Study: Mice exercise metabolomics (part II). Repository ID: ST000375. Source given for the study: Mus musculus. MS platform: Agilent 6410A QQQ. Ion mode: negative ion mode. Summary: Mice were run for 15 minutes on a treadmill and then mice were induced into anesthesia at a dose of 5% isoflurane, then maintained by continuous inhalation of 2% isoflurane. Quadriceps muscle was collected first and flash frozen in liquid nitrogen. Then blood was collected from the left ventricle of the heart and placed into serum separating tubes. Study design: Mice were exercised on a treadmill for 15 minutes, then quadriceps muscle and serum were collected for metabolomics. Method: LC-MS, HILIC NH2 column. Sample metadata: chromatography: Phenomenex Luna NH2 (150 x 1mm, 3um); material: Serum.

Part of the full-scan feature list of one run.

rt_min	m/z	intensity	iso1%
2.84	844.945	1.0e3	-
2.86	494.971	1.0e3	-
2.86	329.919	9.3e2	-
2.89	344.976	7.8e2	-
2.91	794.949	1.5e3	-
2.91	331.919	1.2e3	-
2.91	121.030	1.1e3	-
2.92	256.236	1.5e3	-
2.92	313.907	8.8e2	-
2.94	744.953	1.3e3	-
2.96	694.957	1.3e3	-
2.97	365.032	1.4e3	38
2.97	195.033	9.1e2	-
2.97	444.974	8.8e2	-
3.01	154.947	1.5e3	-
3.01	248.046	1.3e3	-
3.01	380.978	9.1e2	-
3.01	262.063	9.1e2	-
3.02	330.973	1.3e3	-
3.02	250.044	7.9e2	-
3.02	209.935	7.2e2	-
3.04	644.960	1.3e3	-
3.04	257.928	1.1e3	-
3.04	225.082	8.4e2	-
3.04	286.105	6.9e2	-
3.06	227.202	1.4e3	-
3.06	280.983	1.2e3	-
3.06	331.920	1.0e3	-
3.06	260.919	9.0e2	-
3.06	209.070	7.1e2	-
3.07	211.067	6.6e2	-
3.09	334.149	8.2e2	-
3.09	530.966	7.5e2	-
3.11	594.961	1.3e3	-
3.12	330.082	7.9e2	-
3.14	544.965	9.5e2	-
3.19	480.972	8.2e2	-
3.21	177.041	9.0e2	-
3.21	325.023	7.2e2	-
3.21	351.224	7.1e2	-
3.22	208.072	1.7e3	-
3.22	421.227	1.6e3	-
3.22	198.956	8.4e2	-
3.24	332.917	1.9e3	-
3.24	345.090	1.4e3	-
3.24	250.041	8.4e2	-
3.24	288.068	8.3e2	-
3.24	794.948	8.0e2	-
3.24	351.220	6.6e2	-
3.26	241.218	9.0e2	-
3.26	286.102	7.6e2	-
3.27	199.170	9.7e2	-
3.27	161.844	6.8e2	-
3.29	307.194	1.6e3	-
3.29	259.921	1.1e3	-
3.29	280.985	1.1e3	-
3.29	367.030	7.8e2	-
3.32	316.068	7.7e2	-
3.32	269.245	7.1e2	-
3.34	444.978	1.2e3	-
3.34	262.059	1.1e3	-
3.34	380.975	9.1e2	-
3.36	314.906	1.2e3	-
3.36	330.084	8.9e2	-
3.36	234.007	8.4e2	-
3.37	293.178	2.0e3	19
3.37	368.979	8.5e2	-
3.39	262.063	8.6e2	-
3.39	880.022	8.2e2	-
3.41	276.050	8.8e2	-
3.41	241.215	8.5e2	-
3.42	199.169	1.1e3	-
3.42	194.989	8.7e2	-
3.42	209.071	7.5e2	-
3.44	288.070	7.7e2	-
3.46	279.163	1.1e3	-
3.46	325.017	6.9e2	-
3.47	394.976	9.4e2	-
3.47	260.921	9.0e2	-
3.49	330.081	9.8e2	-
3.51	136.934	6.8e2	-
3.52	241.219	8.2e2	-
3.56	194.908	1.3e3	-
3.59	417.074	1.4e3	-
3.59	329.094	9.4e2	-
3.61	276.053	8.9e2	-
3.61	855.977	8.7e2	-
3.61	1031.982	7.2e2	-
3.62	280.984	1.1e3	-
3.64	234.003	6.7e2	-
3.64	367.027	6.6e2	-
3.66	227.202	1.4e3	-
3.67	177.040	7.9e2	-
3.67	209.936	7.7e2	-
3.72	176.046	1.7e3	-
3.72	316.064	9.7e2	-
3.74	794.952	8.0e2	-
3.74	211.066	7.4e2	-
3.74	336.899	7.0e2	-
3.74	366.034	7.0e2	-
